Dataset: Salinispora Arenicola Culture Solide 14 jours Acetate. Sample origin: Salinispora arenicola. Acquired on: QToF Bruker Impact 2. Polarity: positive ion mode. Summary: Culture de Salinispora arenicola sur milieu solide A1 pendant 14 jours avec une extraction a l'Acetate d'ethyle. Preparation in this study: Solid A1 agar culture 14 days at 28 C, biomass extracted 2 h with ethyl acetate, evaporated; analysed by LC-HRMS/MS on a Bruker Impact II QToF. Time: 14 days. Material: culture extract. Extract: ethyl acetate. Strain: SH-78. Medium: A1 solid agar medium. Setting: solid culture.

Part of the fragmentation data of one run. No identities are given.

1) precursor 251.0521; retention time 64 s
strong, >10%: 249.0908; 232.1566; 223.1520; 221.1390; 218.0910; 209.0661; 188.0712; 181.1205; 181.1094; 179.0384; 168.0715; 168.0112; 167.0909; 163.0966; 145.0622; 139.0982; 137.0777; 137.0685; 137.0456; 136.0760; 136.0599; 130.0836; 127.0507; 123.1163; 123.0809; 122.0711; 122.0606; 110.0716; 109.0753; 107.0602; 107.0488; 96.0810; 91.0543; 82.0533; 81.0448; 80.0571

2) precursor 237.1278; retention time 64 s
strong, >10%: 235.1436; 235.1177; 235.1070; 220.1264; 220.1162; 219.1127; 179.0814; 175.1203; 166.0718; 160.0780; 153.0729; 152.0728; 148.0995; 147.0908; 134.0599; 133.0744; 122.0622; 118.0656; 106.0640; 94.0657; 80.0489 | weak, <10%: 235.1853; 201.1021; 191.0858; 177.0582; 167.0835; 163.0887; 161.0690; 153.0648; 151.9632; 146.0928; 139.0529; 138.0565; 131.0754; 120.0667; 96.0804

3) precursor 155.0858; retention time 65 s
strong, >10%: 127.0865; 82.0650; 70.0651 | weak, <10%: 128.0904; 124.0620; 110.0608; 100.0760; 99.0914; 98.0600; 85.0396; 84.0811; 83.0493; 72.0808; 71.0685; 68.0498; 58.0286; 57.0450; 56.0131; 55.0540; 55.0416; 53.0383

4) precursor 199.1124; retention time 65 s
strong, >10%: 181.0974; 176.9734; 163.0863; 153.9552; 153.1018; 151.0865; 146.9611; 137.0709; 135.0917; 133.0748; 128.9506; 125.9613; 125.0712; 122.0801; 121.0753; 110.0815; 109.0758; 108.9578; 108.0690; 107.0599; 97.0749; 90.9470; 70.0649; 56.0500; 55.9344 | weak, <10%: 164.0899; 145.0771; 136.0963; 120.0671; 114.0921; 111.0552; 94.0639; 84.0449; 82.0657; 80.0496; 72.9372

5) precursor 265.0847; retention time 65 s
strong, >10%: 265.0821; 259.0868; 247.1109; 231.0811; 152.0690; 150.0770; 149.0317; 134.0601 | weak, <10%: 263.1364; 248.1100; 233.1068; 232.0847; 201.1307; 197.9467; 195.1162; 174.0958; 173.1044; 167.0903; 160.0875; 153.1178; 153.0733; 151.0829; 151.0751; 149.0428; 147.1124; 136.0470; 135.0632; 134.9616; 133.0994; 133.0552; 130.0859; 124.0756; 122.0728; 110.0621; 94.0661; 84.0799

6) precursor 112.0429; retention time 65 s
strong, >10%: 112.0393; 110.0608; 108.9583; 106.0138; 99.9469; 97.0094; 96.0091; 90.9471; 87.0039; 84.0444; 69.0702; 58.0282; 55.9337; 55.0540; 55.0187 | weak, <10%: 107.0148; 105.0134; 99.0101; 98.0076; 95.0212; 84.0826; 82.0306; 80.0491; 78.0336; 72.9372; 72.9304; 70.0295; 56.0495; 52.0056

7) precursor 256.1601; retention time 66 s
strong, >10%: 227.1449; 226.1432; 198.1146; 194.1174; 108.0811 | weak, <10%: 245.0174; 243.0121; 229.0353; 229.0248; 227.1571; 208.1356; 195.1259; 166.0886; 155.0877; 153.0757; 136.1125; 134.0975; 132.0794; 127.0522; 126.0561; 122.0965; 122.0750; 117.0750; 114.0927; 105.0691; 102.0300; 99.0455; 97.1009; 97.0683; 96.0819; 95.9854; 95.0524; 89.0652; 89.0619; 55.0537; 54.0668

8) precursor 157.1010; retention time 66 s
strong, >10%: 155.0816; 127.0866; 108.9586; 100.0769; 99.0915; 97.0075; 85.0396; 84.0800; 82.0651; 72.0809; 70.0650; 55.9343; 55.0540 | weak, <10%: 153.9556; 146.9622; 131.1183; 130.0697; 128.9533; 128.0901; 126.9685; 125.9606; 125.0029; 114.0433; 112.0773; 110.0601; 106.9911; 98.0605; 96.0814; 90.9472; 88.0748; 83.0681; 83.0498; 72.9369; 71.0689; 58.0283; 56.0490

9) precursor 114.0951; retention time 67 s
strong, >10%: 114.0978; 112.0758; 108.9579; 96.0807; 90.9493; 84.0475; 84.0411; 81.0608; 81.0352; 79.0543; 72.9364; 71.9317; 71.0489; 69.0696; 67.0542; 58.0292; 56.0483; 55.9343; 55.0542; 55.0160 | weak, <10%: 99.0443; 97.0075; 96.0097; 95.0222; 88.9519; 87.0921; 84.0778; 82.0640; 82.0290; 81.0545; 68.0485; 63.9413; 56.0586

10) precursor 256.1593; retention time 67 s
strong, >10%: 227.1467; 226.1432; 198.1109; 194.1175; 136.1135; 96.0801 | weak, <10%: 247.0360; 227.0563; 224.1294; 208.1402; 199.1168; 197.0997; 195.1272; 192.1077; 180.1065; 179.1039; 166.0864; 164.1067; 138.0900; 137.0729; 137.0645; 136.9563; 134.0994; 133.0858; 127.0507; 118.0632; 114.0910; 110.0971; 108.0807; 97.0879; 95.0860; 95.0519; 94.0654; 79.9525; 69.0695; 55.0542

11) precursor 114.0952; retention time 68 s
strong, >10%: 114.0912; 112.0760; 112.0395; 111.0501; 108.9584; 107.0179; 107.0120; 96.0815; 96.0075; 90.9468; 90.0042; 84.0800; 80.9451; 79.0573; 72.9373; 71.9312; 70.0284; 69.0692; 68.0492; 67.0573; 56.0494; 55.9337; 55.0540 | weak, <10%: 98.0068; 86.0953; 84.0427; 82.0313; 80.0488; 77.0384; 70.0731; 69.0452; 58.0286; 53.0396; 53.0012; 45.0331

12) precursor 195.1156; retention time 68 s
strong, >10%: 195.1138; 178.0873; 169.1346; 154.0723; 136.0747; 135.1163; 135.0437; 133.0785; 121.0640; 109.0758; 107.0494; 105.0430; 103.0549; 98.0598; 93.0702; 91.0538; 70.0660; 55.0563 | weak, <10%: 179.1198; 177.1049; 153.1039; 138.0910; 137.0690; 133.9436; 125.0713; 124.1105; 122.0660; 112.0882; 99.0652; 96.0423; 95.0496; 94.0302; 93.0490; 77.0371; 53.0386; 45.0338

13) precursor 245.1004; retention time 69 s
strong, >10%: 181.0969; 153.1017; 127.0505; 125.0710 | weak, <10%: 228.0871; 227.0933; 227.0818; 227.0566; 217.1313; 202.9675; 187.1492; 184.1190; 182.1004; 174.0431; 163.0839; 156.1208; 154.1047; 154.0716; 153.0640; 149.0725; 137.0704; 128.0522; 126.0747; 121.0817; 120.0807; 117.0558; 110.0245; 102.0547; 99.0585; 99.0434; 98.0598; 97.0769; 84.0433; 82.0643; 80.0487; 70.0660

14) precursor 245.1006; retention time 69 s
strong, >10%: 181.0974; 153.1013; 125.0708 | weak, <10%: 227.0922; 227.0819; 201.1418; 184.1148; 183.1052; 182.1008; 177.1011; 174.0539; 154.0742; 153.0675; 128.0575; 127.0507; 127.0315; 126.0738; 124.0809; 120.0793; 117.0578; 112.0745; 110.0621; 110.0215; 103.0545; 102.0565; 99.0588; 98.0953; 98.0582; 97.9942; 97.0784; 96.0795; 86.0592; 85.0839; 84.0442; 70.0654; 56.9747

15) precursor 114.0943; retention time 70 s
strong, >10%: 114.0915; 108.9578; 107.0175; 96.0815; 96.0102; 96.0050; 95.0124; 90.9477; 69.0699; 69.0599; 68.0496; 58.0293; 56.0488; 55.0535 | weak, <10%: 112.0766; 108.9267; 107.9780; 106.9608; 103.9452; 100.0029; 98.0090; 97.0085; 95.0479; 87.0920; 84.0807; 84.0447; 83.0743; 83.0587; 82.0616; 82.0284; 81.0568; 80.9455; 72.9360; 71.0499; 55.9338; 45.0347

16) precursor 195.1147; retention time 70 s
strong, >10%: 195.1137; 178.0528; 169.1368; 169.1319; 163.0916; 154.0699; 152.0570; 151.0861; 136.0770; 135.0566; 122.0664; 121.0880; 121.0646; 118.9552; 107.0500; 103.0542; 103.0350; 98.0602; 94.0632; 93.0697; 91.0587; 91.0527; 79.0544; 70.0650; 55.0550; 51.9394; 45.0332 | weak, <10%: 178.0839; 140.0454; 137.0586; 135.0440; 127.0526; 106.9626; 100.0755; 95.0611; 85.9448

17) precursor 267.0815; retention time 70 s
strong, >10%: 265.1704; 265.1366; 249.0996; 220.1319; 209.0946; 203.0774; 185.9388; 179.0931; 179.0830; 176.0596; 175.1003; 170.9729; 168.0628; 164.0893; 158.9820; 155.0298; 152.0707; 151.0840; 151.0736; 150.0823; 150.0758; 150.0657; 145.0516; 142.0905; 134.0606; 134.0545; 133.1031; 129.0766; 119.0847; 114.0957; 114.0910; 111.0800; 111.0542; 91.0545; 83.0859; 82.0644

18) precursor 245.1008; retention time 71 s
strong, >10%: 181.0972; 153.1031; 125.0708 | weak, <10%: 243.1403; 228.0869; 227.0835; 201.1488; 201.1414; 184.1156; 182.1006; 181.0771; 177.9265; 154.1060; 154.0720; 153.0660; 127.0507; 126.0763; 120.0833; 117.0559; 114.0943; 112.0769; 105.0693; 102.0553; 100.0578; 99.0537; 98.0976; 98.0594; 96.0814; 91.0574; 84.0444; 70.0647

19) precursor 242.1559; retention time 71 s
strong, >10%: 201.1405; 200.1391; 184.1158; 183.1125; 181.0964; 155.1172; 127.0492; 125.0704; 112.0739; 99.0552; 84.0803 | weak, <10%: 240.1857; 196.0608; 180.0991; 171.9940; 169.1042; 154.9937; 153.1023; 153.0682; 150.9780; 149.9854; 144.0548; 136.9530; 128.0607; 128.0514; 126.0958; 126.0908; 113.0335; 110.0961; 110.0232; 105.0346; 98.1015; 91.0552; 84.0443; 81.0345; 70.0648

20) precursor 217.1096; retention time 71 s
strong, >10%: 200.0882; 200.0688; 194.9834; 194.9699; 194.9406; 188.1258; 187.1176; 176.9778; 171.0636; 170.0898; 170.0582; 166.9873; 161.0981; 159.0969; 157.0536; 156.0776; 155.0728; 154.0830; 150.0759; 149.9868; 126.0546; 123.0727; 123.0547; 114.1000; 114.0937; 113.0673; 112.0806; 110.0650; 103.0601; 99.0437; 96.0799; 92.9207; 91.0611; 91.0539; 84.0794; 81.0330

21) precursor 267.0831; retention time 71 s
strong, >10%: 265.1400; 265.1268; 265.1144; 251.1540; 247.9739; 247.1165; 227.9539; 221.0867; 220.1115; 219.1163; 207.0873; 203.0806; 182.8964; 179.0801; 176.0492; 176.0203; 162.0530; 150.0786; 149.0744; 139.0441; 137.0452; 136.0588; 135.0546; 134.0590; 125.9688; 125.9597; 119.0843; 114.0916; 114.0796; 113.0722; 111.0561; 107.0467; 95.0863; 95.0464; 93.0709; 81.0738

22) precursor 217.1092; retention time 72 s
strong, >10%: 208.0141; 200.0948; 194.9845; 194.9454; 183.0559; 176.9698; 172.1384; 166.9928; 166.9871; 162.0743; 158.1185; 156.1130; 156.0627; 150.0705; 148.9936; 146.9765; 146.9609; 146.0623; 136.1313; 133.0506; 131.9741; 130.0652; 128.9470; 124.9611; 122.0592; 116.9637; 110.0622; 105.0690; 97.0630; 96.0794; 95.0133; 91.0614; 86.0942; 85.0412; 70.0691; 62.0449

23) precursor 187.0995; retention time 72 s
strong, >10%: 181.9574; 181.9496; 168.1017; 159.9682; 158.9659; 154.9622; 154.0757; 154.0480; 153.9543; 151.9684; 148.9762; 146.9621; 136.9530; 132.9784; 131.9747; 128.9371; 126.9689; 126.0553; 125.9635; 124.9489; 123.9461; 118.9695; 118.9424; 116.9717; 115.0552; 112.1128; 112.0791; 108.9587; 105.9391; 100.0748; 90.9479; 86.0955; 74.9524; 72.9387; 55.9350; 55.0536

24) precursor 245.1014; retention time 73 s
strong, >10%: 181.0975; 153.1040; 125.0707 | weak, <10%: 227.0892; 227.0811; 201.1346; 190.9925; 184.1194; 183.1122; 182.0999; 174.0616; 171.0633; 165.8435; 155.0886; 154.0765; 153.0667; 149.9857; 137.0694; 137.0206; 127.0530; 126.0753; 126.0546; 120.0800; 110.0601; 108.0474; 107.0488; 105.0698; 102.0547; 98.0966; 98.0601; 91.0543; 87.0643; 84.0434; 70.0649; 56.0513; 55.0538

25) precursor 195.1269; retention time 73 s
strong, >10%: 178.0569; 177.0835; 176.0745; 169.1331; 154.0707; 152.0557; 151.0885; 147.0682; 136.0742; 135.0432; 123.0682; 122.0685; 122.0612; 121.0649; 116.9662; 108.0445; 107.0482; 103.0556; 100.0780; 98.0599; 93.0689; 91.0540; 89.0602; 79.0539; 77.0386; 72.0810; 70.0648; 45.0337 | weak, <10%: 193.1500; 178.0935; 131.0881; 124.1102; 118.9477; 102.9489; 85.0663; 81.0663

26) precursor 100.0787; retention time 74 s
strong, >10%: 100.0755; 56.0490; 55.0537 | weak, <10%: 97.0097; 96.0106; 93.9560; 90.9465; 87.0050; 84.0812; 84.0468; 83.0356; 82.0676; 82.0645; 72.9371; 72.0817; 72.0426; 59.0467; 58.0654; 57.0526; 57.0342; 55.9332; 55.8945; 55.0181; 54.0340; 53.0397; 45.0162

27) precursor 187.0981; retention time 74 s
strong, >10%: 187.0972; 181.9504; 177.9853; 170.1599; 170.0733; 154.9657; 153.9568; 146.9604; 142.9768; 136.9529; 133.9870; 126.9690; 125.9588; 123.9449; 121.9536; 121.0650; 119.0500; 118.9414; 118.0632; 116.9752; 115.0546; 112.1145; 111.0537; 110.0677; 108.9582; 105.9355; 100.0415; 90.9474; 86.0611; 72.9371; 60.0443; 55.9341; 45.0326 | weak, <10%: 108.0442; 79.0542; 74.9520

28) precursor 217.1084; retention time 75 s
strong, >10%: 217.1079; 189.1027; 188.1281; 182.9729; 180.1131; 173.0728; 159.0873; 159.0134; 155.0275; 146.9767; 146.9630; 145.0774; 140.0716; 136.9525; 134.1002; 132.0877; 129.0689; 114.0918; 101.0192; 85.0393; 69.0687; 63.0198 | weak, <10%: 200.0896; 194.9476; 162.0725; 156.0829; 146.0758; 126.0539; 122.0590; 109.0448; 101.0290; 96.0115; 91.0582; 83.0528; 82.0639; 74.9526

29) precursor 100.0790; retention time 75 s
strong, >10%: 100.0758; 56.0495; 55.0536 | weak, <10%: 98.0613; 97.0074; 90.9480; 86.0484; 83.0488; 82.0652; 82.0287; 72.9342; 72.0805; 72.0426; 70.0584; 60.0445; 59.0599; 58.0641; 57.9369; 57.0696; 57.0527; 57.0303; 56.9649; 55.9349; 55.0822; 55.0182; 53.0386; 51.9007

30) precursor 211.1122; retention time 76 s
strong, >10%: 114.0551; 98.0597; 86.0974; 86.0601; 70.0651; 68.0494 | weak, <10%: 194.1229; 183.1517; 167.1619; 165.1047; 155.1560; 155.0792; 154.0733; 153.0667; 147.0920; 138.1264; 127.0868; 125.0727; 123.0911; 122.0848; 116.0657; 116.0311; 115.0608; 114.0912; 109.0767; 99.0638; 91.0527; 89.0592; 87.0636; 84.0440; 82.0672; 72.0446; 71.0687; 58.0653; 55.0177; 45.0333

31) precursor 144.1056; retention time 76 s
strong, >10%: 118.0651; 91.0541; 85.0647; 84.0806 | weak, <10%: 117.0569; 114.0327; 113.0295; 112.0228; 108.9576; 102.0909; 101.0416; 100.0387; 90.9462; 89.0392; 86.0684; 85.0847; 84.9926; 82.0656; 82.0301; 67.0573; 60.0444; 55.0536; 55.0174

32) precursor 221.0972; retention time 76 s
strong, >10%: 136.0747; 115.0505; 107.0495 | weak, <10%: 206.0679; 203.0765; 193.0970; 179.0891; 170.0811; 164.1073; 164.0919; 164.0450; 159.9727; 158.0618; 148.0747; 144.0886; 133.0748; 132.0434; 130.0666; 129.9823; 127.0665; 126.0543; 122.0605; 120.0427; 119.0574; 119.0483; 114.9750; 109.0525; 108.0533; 106.0494; 105.0446; 95.0526; 94.0421; 91.0547; 79.0565; 53.0386; 46.0275

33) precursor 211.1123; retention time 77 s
strong, >10%: 114.0548; 98.0600; 86.0599; 70.0649; 68.0494 | weak, <10%: 209.1284; 193.0988; 193.0801; 183.1482; 177.1037; 169.0746; 167.1223; 165.1083; 165.1007; 155.1523; 154.0723; 153.0655; 138.1264; 134.0625; 127.0880; 123.0921; 115.0958; 115.0576; 114.0907; 99.0622; 96.0794; 96.0462; 87.0633; 86.0958; 84.0438; 72.0442; 71.0684; 69.0693; 58.0646; 55.0541; 45.0327

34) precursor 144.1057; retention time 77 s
strong, >10%: 118.0650; 91.0544; 85.0646; 84.0808 | weak, <10%: 126.0396; 117.0571; 113.0297; 112.0214; 108.9585; 102.0928; 101.0418; 100.0391; 90.9476; 90.0471; 89.0377; 86.0670; 85.0859; 82.0273; 65.0388; 60.0442; 55.0533; 55.0176

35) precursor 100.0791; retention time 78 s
strong, >10%: 100.0758; 56.0495; 55.0546 | weak, <10%: 97.0058; 90.9493; 87.0052; 85.0661; 84.0429; 83.0674; 83.0485; 82.0638; 82.0287; 74.0963; 72.9379; 72.0446; 71.0527; 60.0434; 58.0651; 57.0701; 57.0541; 57.0434; 56.9638; 55.9336; 55.0183; 54.0287

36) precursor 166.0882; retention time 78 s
strong, >10%: 164.0963; 152.0934; 151.0859; 126.0552; 125.0706; 121.0759; 119.0614; 109.0760; 108.0683; 108.0445; 107.0609; 105.0702; 80.0491; 70.0646; 53.0386 | weak, <10%: 153.0388; 149.0746; 139.9891; 139.9831; 137.0714; 130.0666; 124.0397; 123.0897; 122.0832; 122.0590; 121.0631; 116.9655; 109.0522; 103.0549; 98.0602; 96.0802; 94.0643; 91.0542; 72.0441; 55.0172; 53.0318

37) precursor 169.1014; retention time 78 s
strong, >10%: 109.0760; 98.0600; 72.0442; 70.0650 | weak, <10%: 152.0706; 151.0863; 141.1020; 138.0781; 133.0756; 126.0549; 125.0709; 124.0761; 123.0900; 122.0834; 121.0762; 119.0607; 115.0860; 113.1067; 110.0827; 108.0682; 108.0444; 107.0604; 96.0811; 96.0679; 95.0612; 82.0650; 80.0494; 71.0681; 68.0486; 66.0335; 53.0383

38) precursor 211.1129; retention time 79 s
strong, >10%: 114.0552; 98.0600; 86.0963; 86.0596; 70.0649; 68.0498 | weak, <10%: 193.0731; 183.1500; 169.0762; 166.1235; 165.1008; 155.1555; 154.0734; 153.0639; 152.0695; 139.0846; 138.1277; 137.0696; 135.0911; 133.9325; 127.0861; 122.0850; 115.0590; 114.0926; 110.0616; 99.0632; 96.0445; 91.0536; 87.0638; 84.0446; 82.0657; 80.0490; 72.0443; 71.0687; 58.0647; 45.0337

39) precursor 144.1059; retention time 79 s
strong, >10%: 118.0648; 91.0541; 85.0646; 84.0805 | weak, <10%: 126.0907; 126.0359; 117.0564; 113.0362; 113.0286; 112.0221; 108.9594; 102.0911; 100.0395; 98.0983; 89.0395; 86.0683; 85.0852; 82.0284; 65.0378; 56.0212; 55.0184

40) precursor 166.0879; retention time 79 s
strong, >10%: 151.0861; 141.1010; 131.0631; 126.0563; 121.0756; 119.0592; 116.9662; 109.0766; 108.0688; 108.0447; 107.0600; 105.0704; 98.0596; 96.0819; 72.0446; 70.0652; 53.0390 | weak, <10%: 166.0864; 164.1037; 164.0923; 164.0716; 152.0938; 150.0456; 149.0795; 149.0707; 137.0745; 133.0749; 125.0695; 124.0779; 122.0596; 111.0549; 107.0339; 106.0647; 96.0447; 94.0651; 80.0508
